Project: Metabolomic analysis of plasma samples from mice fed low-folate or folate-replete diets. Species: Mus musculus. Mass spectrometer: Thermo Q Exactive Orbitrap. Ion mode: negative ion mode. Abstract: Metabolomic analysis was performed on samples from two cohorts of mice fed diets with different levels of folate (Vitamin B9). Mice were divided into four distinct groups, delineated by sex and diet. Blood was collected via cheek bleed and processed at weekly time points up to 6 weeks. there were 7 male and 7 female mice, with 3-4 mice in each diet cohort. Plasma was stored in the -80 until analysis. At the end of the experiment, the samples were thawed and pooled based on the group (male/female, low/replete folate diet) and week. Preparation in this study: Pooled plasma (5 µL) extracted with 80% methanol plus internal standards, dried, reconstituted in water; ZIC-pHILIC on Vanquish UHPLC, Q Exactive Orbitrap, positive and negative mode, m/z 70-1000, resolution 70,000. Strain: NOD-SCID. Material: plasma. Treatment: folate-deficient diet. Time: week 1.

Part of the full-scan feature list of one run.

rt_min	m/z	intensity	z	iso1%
1.87	183.103	4.0e5	-	-
1.87	462.274	3.7e5	-	-
1.87	952.576	3.6e5	-	-
1.87	469.366	2.8e5	-	-
1.87	269.140	2.7e5	-	-
1.87	773.539	2.6e5	-	-
1.87	465.283	2.6e5	-	-
1.87	300.264	1.8e5	-	-
1.87	976.576	1.6e5	-	-
1.87	792.547	1.5e5	-	-
1.87	292.128	1.3e5	-	-
1.87	96.968	1.1e5	-	-
1.89	610.376	4.4e5	-	-
1.89	371.209	3.7e5	-	-
1.89	750.551	3.7e5	-	-
1.89	490.295	3.7e5	-	-
1.89	507.253	3.2e5	-	-
1.89	446.259	3.2e5	-	-
1.89	181.124	3.1e5	-	-
1.89	496.282	3.0e5	-	-
1.89	238.145	2.4e5	-	-
1.89	544.341	2.3e5	-	-
1.89	252.161	2.1e5	-	-
1.89	521.345	2.0e5	-	-
1.89	149.134	1.9e5	-	-
1.89	266.140	1.8e5	-	-
1.89	125.001	1.6e5	-	-
1.89	598.317	1.4e5	-	-
1.89	168.082	1.3e5	-	-
1.89	566.348	1.2e5	-	-
1.89	913.586	1.2e5	-	-
1.91	250.145	3.7e5	-	-
1.91	98.509	2.7e5	-	-
1.91	932.603	2.6e5	-	-
1.91	335.224	2.5e5	-	-
1.91	269.176	2.3e5	-	-
1.91	267.161	2.2e5	-	-
1.91	929.577	2.0e5	-	-
1.91	568.364	1.8e5	-	-
1.91	249.150	1.8e5	-	-
1.91	564.333	1.7e5	-	-
1.91	423.253	1.6e5	-	-
1.91	287.223	1.6e5	-	-
1.91	918.589	1.4e5	-	-
1.93	550.316	3.5e5	-	-
1.93	954.589	3.0e5	1	67
1.93	556.373	2.8e5	-	-
1.93	163.113	2.6e5	-	-
1.93	227.166	1.6e5	-	-
1.93	445.333	1.4e5	-	-
1.93	85.030	1.1e5	-	-
1.94	411.243	4.7e5	-	-
1.94	211.134	3.6e5	-	-
1.94	166.041	3.0e5	-	-
1.94	419.258	2.9e5	-	-
1.94	930.588	2.7e5	1	72
1.94	149.097	2.6e5	-	-
1.94	503.302	2.4e5	-	-
1.94	989.664	1.9e5	-	-
1.94	942.593	1.9e5	-	-
1.94	78.959	1.7e5	-	-
1.94	726.518	1.7e5	-	-
1.94	127.898	1.4e5	-	-
1.94	966.591	9.7e4	-	-
1.96	224.130	3.3e5	-	-
1.96	179.092	2.0e5	-	-
1.96	162.116	2.0e5	-	-
1.96	554.348	1.8e5	-	-
1.96	455.220	1.6e5	-	-
1.96	315.197	1.5e5	-	-
1.96	408.225	1.3e5	-	-
1.96	339.689	1.1e5	-	-
1.98	928.574	4.3e5	-	-
1.98	498.290	2.9e5	-	-
1.98	540.331	2.8e5	-	-
1.98	90.954	2.5e5	-	-
1.98	542.347	2.4e5	-	-
1.98	156.116	2.0e5	-	-
1.98	365.141	2.0e5	-	-
1.98	130.931	1.4e5	-	-
1.98	538.316	1.2e5	-	-
1.98	447.289	1.0e5	-	-
2.00	325.239	3.0e5	-	-
2.00	369.157	2.7e5	-	-
2.00	121.102	1.9e5	-	-
2.00	177.092	1.9e5	-	-
2.00	431.220	1.8e5	-	-
2.00	725.516	1.7e5	-	-
2.00	905.578	1.7e5	-	-
2.00	78.958	1.7e5	-	-
2.00	182.965	1.4e5	-	-
2.00	272.187	1.1e5	-	-
2.00	277.146	9.4e4	-	-
2.00	757.564	9.4e4	-	-
2.00	139.084	8.8e4	-	-
2.02	245.049	3.4e5	-	-
2.02	147.118	1.8e5	-	-
2.02	256.192	1.7e5	-	-
2.02	331.192	1.6e5	-	-
2.02	454.285	9.4e4	-	-
